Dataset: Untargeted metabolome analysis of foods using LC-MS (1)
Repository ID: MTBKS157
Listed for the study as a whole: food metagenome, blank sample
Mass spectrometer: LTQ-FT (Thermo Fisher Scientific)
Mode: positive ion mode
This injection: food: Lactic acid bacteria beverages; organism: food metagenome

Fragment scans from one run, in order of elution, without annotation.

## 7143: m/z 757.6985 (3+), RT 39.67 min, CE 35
s [33-100%]: m/z 966.4824, 967.2825, 1015.3438
m [8-33%]: m/z 341.2495, 622.2198, 968.1321, 1933.8038, 1948.7479, 1990.0042, 1997.5696

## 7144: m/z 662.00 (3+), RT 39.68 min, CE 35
s [33-100%]: m/z 821.7532
m [8-33%]: m/z 341.3197, 490.2445, 491.3401, 748.1361, 822.6731, 870.0349, 1981.9476
w [0-8%]: m/z 1919.6965, 1947.6917

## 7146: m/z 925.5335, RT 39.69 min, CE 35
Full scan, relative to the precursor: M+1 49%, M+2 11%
s [33-100%]: m/z 755.4788, 793.4677
m [8-33%]: m/z 444.2944, 545.2351, 623.3482, 875.9830, 887.0231, 907.4614
w [0-8%]: m/z 775.6273, 888.5139

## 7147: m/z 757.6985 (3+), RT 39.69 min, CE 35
s [33-100%]: m/z 966.4238, 967.2061
m [8-33%]: m/z 341.2321, 892.8389, 893.6232, 1014.9171, 1015.7508, 1971.6974, 1989.5121
w [0-8%]: m/z 622.2080

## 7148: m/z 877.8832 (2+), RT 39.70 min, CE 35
s [33-100%]: m/z 694.3055, 860.1248, 1043.5520
m [8-33%]: m/z 712.3270, 832.4132, 842.1367, 850.9816, 905.2786, 1115.5654, 1133.6226

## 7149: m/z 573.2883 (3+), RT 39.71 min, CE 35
s [33-100%]: m/z 491.5880, 501.5146, 513.5151, 519.3774, 561.4961
m [8-33%]: m/z 468.9625, 519.9830, 534.9367, 540.7630, 778.8908

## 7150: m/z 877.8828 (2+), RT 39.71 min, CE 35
s [33-100%]: m/z 622.4192, 694.3878, 769.1389, 805.4560, 832.3433, 856.1730, 859.9081, 1043.6837, 1145.0973, 1145.7976

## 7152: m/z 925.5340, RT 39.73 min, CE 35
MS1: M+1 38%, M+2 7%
s [33-100%]: m/z 755.3887, 793.4766
m [8-33%]: m/z 444.3476, 545.4835, 623.3428, 737.7805, 775.4404, 908.4617
w [0-8%]: m/z 482.2263, 907.6884

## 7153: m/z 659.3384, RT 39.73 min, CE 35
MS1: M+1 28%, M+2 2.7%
s [33-100%]: m/z 489.3242, 490.2930
m [8-33%]: m/z 245.0929, 246.1716, 341.3198, 416.2043, 491.3403
w [0-8%]: m/z 388.2631, 415.2754, 417.1661

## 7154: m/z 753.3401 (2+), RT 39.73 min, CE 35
s [33-100%]: m/z 832.3746, 884.3447, 1043.4636
m [8-33%]: m/z 463.2765, 622.4090, 674.4650, 734.8038, 735.7582, 1025.4980, 1026.4700

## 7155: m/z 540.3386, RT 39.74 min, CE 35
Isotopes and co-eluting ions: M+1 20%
s [33-100%]: m/z 421.2483, 427.3967, 522.3898
m [8-33%]: m/z 211.0613, 330.3082, 504.3776
w [0-8%]: m/z 183.0531, 312.2505, 393.4293, 507.5660

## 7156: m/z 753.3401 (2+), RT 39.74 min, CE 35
s [33-100%]: m/z 463.1545, 622.2834, 884.4300, 1043.5413
m [8-33%]: m/z 435.3248, 674.3039, 736.2057, 832.4637, 885.6015, 1044.5923

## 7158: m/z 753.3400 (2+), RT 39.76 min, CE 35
s [33-100%]: m/z 884.4981, 1043.4835
m [8-33%]: m/z 350.0635, 435.3961, 463.1788, 622.3519, 674.1992, 832.4189, 1025.9298, 1271.6432

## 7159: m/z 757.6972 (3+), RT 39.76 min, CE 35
s [33-100%]: m/z 966.2717
m [8-33%]: m/z 341.2256, 892.7951, 967.0594, 1014.5684, 1015.3166, 1951.8761, 1984.9841
w [0-8%]: m/z 622.0455, 1931.1942

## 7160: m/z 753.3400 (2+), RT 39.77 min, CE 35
s [33-100%]: m/z 463.1862, 622.3023, 884.4565, 1043.5197
m [8-33%]: m/z 435.2332, 674.3156, 735.6285, 832.4121, 885.4969, 1044.6105

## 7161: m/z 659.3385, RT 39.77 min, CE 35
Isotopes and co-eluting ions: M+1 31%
s [33-100%]: m/z 489.4976, 490.3578, 491.3997
m [8-33%]: m/z 245.0979, 246.1315, 341.2432, 416.2821, 417.1880
w [0-8%]: m/z 415.2768, 580.5514

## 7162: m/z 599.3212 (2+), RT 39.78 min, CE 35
s [33-100%]: m/z 429.3078, 540.8599, 581.4516, 590.3941, 751.6297, 752.5281, 769.5513, 865.4910, 967.5139, 979.5402

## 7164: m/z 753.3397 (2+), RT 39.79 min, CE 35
s [33-100%]: m/z 832.4091, 884.4768, 1043.5056
m [8-33%]: m/z 463.2349, 622.2639, 674.2905, 735.4106, 1025.5466, 1026.5681, 1271.5604

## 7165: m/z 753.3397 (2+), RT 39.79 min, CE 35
s [33-100%]: m/z 463.1199, 622.2731, 832.3869, 884.4617, 1043.4863
m [8-33%]: m/z 435.3477, 674.3089, 735.6993, 1026.5133, 1044.6044

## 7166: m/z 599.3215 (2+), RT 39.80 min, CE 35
s [33-100%]: m/z 429.2646, 540.8663, 581.3786, 590.4293, 751.5012, 752.4734, 769.4695, 865.5063, 967.5872, 979.6165

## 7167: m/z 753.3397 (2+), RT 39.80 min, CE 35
s [33-100%]: m/z 463.1992, 622.2988, 832.4139, 884.4515, 1043.4762, 1044.5142
m [8-33%]: m/z 435.2329, 674.3095, 885.4493, 1026.5935

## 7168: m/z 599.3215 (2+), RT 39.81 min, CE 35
s [33-100%]: m/z 540.9295, 581.5482, 590.5517, 752.4742, 769.4481, 865.4627
m [8-33%]: m/z 429.2115, 751.6981, 967.4851, 979.5659

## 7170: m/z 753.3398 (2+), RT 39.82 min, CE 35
s [33-100%]: m/z 463.1371, 622.2701, 674.2907, 832.4726, 884.4312, 885.4697, 1043.4716, 1044.5400
m [8-33%]: m/z 435.2208, 833.5243

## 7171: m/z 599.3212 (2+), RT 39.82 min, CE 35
s [33-100%]: m/z 429.2877, 540.8491, 581.4852, 590.4134, 751.4900, 752.4427, 769.5904, 856.5099, 865.5694, 967.5056

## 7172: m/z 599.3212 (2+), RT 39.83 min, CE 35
s [33-100%]: m/z 429.3250, 540.8658, 590.4171, 752.4571, 769.4864, 865.5146
m [8-33%]: m/z 446.2460, 581.2982, 967.5085, 979.5180

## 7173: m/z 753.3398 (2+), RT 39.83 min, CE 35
s [33-100%]: m/z 463.1702, 464.1960, 622.3094, 833.4461, 885.4041, 886.4377, 1044.4890, 1045.5066
m [8-33%]: m/z 623.3180, 736.7858

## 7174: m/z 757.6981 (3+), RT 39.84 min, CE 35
s [33-100%]: m/z 966.0717, 966.6895
m [8-33%]: m/z 341.3181, 621.9858, 892.8608, 1014.4345, 1015.0724, 1975.2523, 1983.5004
w [0-8%]: m/z 1917.4705

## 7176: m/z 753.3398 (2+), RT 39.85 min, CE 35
s [33-100%]: m/z 463.2205, 622.2969, 884.4245, 1043.5236, 1044.5179
m [8-33%]: m/z 435.2190, 674.2964, 832.4531, 885.5394, 1026.5552

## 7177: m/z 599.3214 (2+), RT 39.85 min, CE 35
s [33-100%]: m/z 429.3498, 541.0004, 581.6578, 590.3470, 590.9748, 752.4330, 769.4578, 865.4725, 967.5247
m [8-33%]: m/z 856.5430

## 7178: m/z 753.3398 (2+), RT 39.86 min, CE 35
s [33-100%]: m/z 622.2595, 885.4151, 886.4680, 1044.5302, 1045.5656
m [8-33%]: m/z 464.2021, 623.2751, 736.5560, 833.4398, 1043.5964
